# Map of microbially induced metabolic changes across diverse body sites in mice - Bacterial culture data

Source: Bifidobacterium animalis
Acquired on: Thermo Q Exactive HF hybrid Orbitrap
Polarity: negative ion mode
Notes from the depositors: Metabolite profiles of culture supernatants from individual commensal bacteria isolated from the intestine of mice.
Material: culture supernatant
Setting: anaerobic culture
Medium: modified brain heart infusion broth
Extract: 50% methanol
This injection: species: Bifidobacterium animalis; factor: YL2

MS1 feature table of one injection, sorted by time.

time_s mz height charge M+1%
583 96.969 3.9e4 - -
584 116.035 3.6e4 - -
584 114.934 2.8e4 - -
584 117.055 1.3e4 - -
585 328.808 3.0e4 1 2
586 119.924 1.1e4 - -
587 100.926 5.4e4 - -
587 145.931 2.0e4 - -
588 226.829 3.4e4 - -
588 100.914 1.7e4 - -
589 117.919 5.8e4 - -
589 83.930 1.0e4 - -
590 114.934 2.4e4 - -
591 233.930 2.3e4 - -
591 352.852 1.1e4 - -
593 145.930 1.6e4 - -
595 100.926 3.6e4 - -
597 117.924 1.5e4 - -
599 195.050 1.5e4 - -
601 117.919 4.9e4 - -
601 114.934 2.1e4 - -
601 115.943 1.2e4 - -
603 145.931 1.5e4 - -
604 117.928 4.5e4 - -
604 101.941 2.0e4 - -
604 100.914 1.3e4 - -
605 97.931 1.8e4 - -
606 207.836 6.3e4 - -
606 100.926 3.5e4 - -
608 97.931 1.7e4 - -
612 101.941 1.8e4 - -
613 100.914 1.1e4 - -
614 97.931 1.6e4 - -
615 96.969 2.1e4 - -
616 100.926 3.6e4 - -
616 114.934 1.8e4 - -
620 225.896 2.4e4 - -
625 100.926 2.9e4 - -
626 217.864 4.7e4 1 3
626 180.973 1.5e4 - -
626 101.941 1.4e4 - -
628 117.928 3.6e4 - -
628 100.926 2.4e4 - -
629 117.919 3.3e4 - -
630 101.941 1.3e4 - -
633 116.035 2.7e4 - -
633 101.941 1.6e4 - -
633 97.931 1.2e4 - -
634 215.867 7.1e4 - -
634 117.928 3.5e4 - -
634 257.818 1.2e4 - -
636 125.873 2.7e4 - -
636 100.926 2.4e4 - -
638 207.836 8.4e4 - -
639 96.969 1.6e4 - -
639 101.941 1.3e4 - -
640 225.896 2.8e4 - -
640 117.055 1.1e4 - -
641 205.839 9.1e4 - -
641 127.870 1.6e4 - -
642 117.919 3.0e4 - -
642 209.833 2.7e4 - -
645 114.934 1.2e4 - -
646 100.926 2.0e4 - -
651 117.919 2.3e4 - -
655 171.946 1.7e4 - -
655 197.807 4.9e4 1 3
655 195.810 4.3e4 - -
656 257.818 1.6e4 - -
658 100.926 1.5e4 - -
660 100.926 2.1e4 1 7
661 117.919 2.6e4 - -
665 101.941 1.0e4 - -
667 118.924 3.7e4 - -
667 117.928 2.6e4 - -
675 116.035 2.6e4 - -
680 142.050 1.0e4 - -
680 116.035 2.2e4 - -
682 117.919 2.2e4 - -
682 144.066 1.3e4 - -
683 117.928 2.5e4 - -
683 331.106 1.1e4 - -
684 125.873 1.2e4 - -
689 117.919 2.8e4 - -
689 100.926 1.8e4 - -
692 116.035 2.5e4 - -
699 117.919 2.7e4 - -
699 117.928 2.4e4 1 7
699 147.921 1.1e4 - -
699 192.928 3.6e4 - -
699 100.926 2.1e4 - -
699 96.960 1.0e4 - -
701 100.926 1.6e4 - -
703 117.928 2.3e4 - -
703 116.035 2.1e4 - -
706 100.926 1.5e4 - -
707 117.928 2.3e4 1 8
707 331.107 1.1e4 - -
707 101.941 1.0e4 - -
708 100.926 1.8e4 - -
708 142.050 1.2e4 - -
712 117.919 2.6e4 - -
713 100.926 1.8e4 - -
714 117.928 2.4e4 - -
719 117.919 2.9e4 - -
